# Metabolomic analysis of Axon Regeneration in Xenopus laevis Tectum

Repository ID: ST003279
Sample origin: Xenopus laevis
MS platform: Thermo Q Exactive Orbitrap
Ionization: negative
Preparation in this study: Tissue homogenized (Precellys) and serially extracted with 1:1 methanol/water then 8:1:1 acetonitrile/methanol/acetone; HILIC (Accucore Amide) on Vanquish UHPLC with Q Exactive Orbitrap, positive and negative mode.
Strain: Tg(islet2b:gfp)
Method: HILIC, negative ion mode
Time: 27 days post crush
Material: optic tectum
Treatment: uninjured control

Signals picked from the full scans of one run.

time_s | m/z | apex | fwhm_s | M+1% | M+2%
342 | 190.8941 | 1.1e4 | 6 | - | -
342 | 131.0354 | 1.0e4 | 12 | - | -
342 | 87.7270 | 1.0e4 | 9 | - | -
342 | 190.9240 | 9.9e3 | 8 | - | -
342 | 286.0877 | 9.0e3 | 10 | - | -
342 | 277.1228 | 8.8e3 | 8 | - | -
342 | 251.1152 | 8.8e3 | 13 | - | -
342 | 91.8757 | 8.0e3 | 10 | - | -
342 | 391.1894 | 7.7e3 | 10 | - | -
343 | 125.8993 | 4.1e4 | 5 | - | -
343 | 309.9876 | 2.8e4 | 13 | - | -
343 | 172.1477 | 1.6e4 | 16 | - | -
343 | 144.9188 | 1.2e4 | 14 | - | -
343 | 130.9564 | 9.3e3 | 12 | - | -
343 | 150.0023 | 7.7e3 | 14 | - | -
345 | 170.9436 | 2.2e5 | 4 | - | -
345 | 99.9246 | 2.1e5 | 7 | - | -
345 | 256.0497 | 2.1e5 | 4 | 11 | 35
345 | 128.9586 | 2.0e5 | 7 | - | -
345 | 82.9707 | 2.0e5 | 16 | - | -
345 | 135.9701 | 1.8e5 | 7 | - | -
345 | 148.0066 | 1.8e5 | 7 | - | -
345 | 230.0783 | 1.7e5 | 4 | - | -
345 | 238.9317 | 1.7e5 | 4 | - | -
345 | 173.0845 | 1.7e5 | 6 | 13 | -
345 | 220.0494 | 1.6e5 | 7 | - | -
345 | 113.9879 | 1.6e5 | 4 | - | -
345 | 104.9527 | 1.5e5 | 4 | - | -
345 | 179.8918 | 1.5e5 | 4 | - | -
345 | 84.9500 | 1.3e5 | 4 | - | -
345 | 160.9176 | 1.2e5 | 4 | - | -
345 | 127.0003 | 1.0e5 | 4 | - | -
345 | 137.8909 | 9.7e4 | 4 | - | -
345 | 174.9554 | 9.5e4 | 4 | - | -
345 | 316.9483 | 9.1e4 | 7 | - | -
345 | 150.9408 | 8.9e4 | 7 | - | -
345 | 144.9765 | 8.5e4 | 4 | - | -
345 | 206.0126 | 8.4e4 | 7 | - | -
345 | 182.0220 | 8.2e4 | 6 | - | -
345 | 172.9406 | 7.8e4 | 4 | - | -
345 | 212.9790 | 7.7e4 | 7 | - | -
345 | 145.9304 | 7.5e4 | 5 | - | -
345 | 250.1118 | 7.4e4 | 7 | - | -
345 | 117.9354 | 6.9e4 | 4 | - | -
345 | 306.9196 | 6.8e4 | 4 | - | -
345 | 156.0559 | 6.8e4 | 3 | - | -
345 | 167.0650 | 6.6e4 | 4 | - | -
345 | 381.1605 | 6.5e4 | 7 | - | -
345 | 189.9311 | 6.3e4 | 4 | - | -
345 | 135.0749 | 6.3e4 | 7 | - | -
345 | 236.0960 | 6.2e4 | 4 | - | -
345 | 136.8920 | 5.7e4 | 3 | - | -
345 | 193.9263 | 5.7e4 | 4 | - | -
345 | 222.0803 | 5.5e4 | 4 | - | -
345 | 240.9288 | 5.5e4 | 4 | - | -
345 | 129.9748 | 5.4e4 | 7 | - | -
345 | 117.0183 | 5.4e4 | 7 | - | -
345 | 228.9028 | 5.3e4 | 7 | - | -
345 | 92.9268 | 5.2e4 | 4 | - | -
345 | 244.0958 | 5.2e4 | 6 | - | -
345 | 192.9284 | 5.1e4 | 4 | - | -
345 | 232.1091 | 5.1e4 | 7 | - | -
345 | 192.0510 | 4.8e4 | 4 | - | -
345 | 196.9466 | 4.7e4 | 7 | - | -
345 | 384.9359 | 4.7e4 | 4 | - | -
345 | 260.1408 | 4.6e4 | 7 | - | -
345 | 222.0465 | 4.6e4 | 4 | - | -
345 | 144.9255 | 4.4e4 | 10 | - | -
345 | 142.9809 | 4.4e4 | 4 | - | -
345 | 181.8888 | 4.4e4 | 4 | - | -
345 | 194.9882 | 4.4e4 | 7 | - | -
345 | 190.9208 | 4.3e4 | 4 | - | -
345 | 254.1247 | 4.3e4 | 4 | - | -
345 | 123.0474 | 4.1e4 | 7 | - | -
345 | 68.9945 | 4.1e4 | 3 | - | -
345 | 162.9021 | 4.1e4 | 7 | - | -
345 | 374.9071 | 4.0e4 | 4 | - | -
345 | 271.0352 | 4.0e4 | 7 | - | -
345 | 264.9348 | 4.0e4 | 6 | - | -
345 | 228.9940 | 3.9e4 | 7 | - | -
345 | 184.0724 | 3.9e4 | 6 | - | -
345 | 264.1357 | 3.9e4 | 4 | - | -
345 | 246.1250 | 3.8e4 | 7 | - | -
345 | 242.9436 | 3.8e4 | 4 | - | -
345 | 215.0326 | 3.7e4 | 6 | - | -
345 | 140.9852 | 3.7e4 | 4 | - | -
345 | 233.0859 | 3.6e4 | 6 | - | -
345 | 118.0402 | 3.6e4 | 4 | - | -
345 | 174.9334 | 3.5e4 | 12 | - | -
345 | 162.9118 | 3.4e4 | 4 | - | -
345 | 144.9910 | 3.3e4 | 6 | - | -
345 | 285.0363 | 3.2e4 | 12 | - | -
345 | 126.9349 | 3.2e4 | 7 | - | -
345 | 152.9378 | 3.2e4 | 7 | - | -
345 | 162.9817 | 3.2e4 | 6 | - | -
345 | 184.0191 | 3.1e4 | 4 | - | -
345 | 160.9148 | 3.0e4 | 7 | - | -
345 | 138.0188 | 3.0e4 | 6 | - | -
345 | 252.1089 | 2.9e4 | 7 | - | -
345 | 225.0616 | 2.9e4 | 9 | - | -
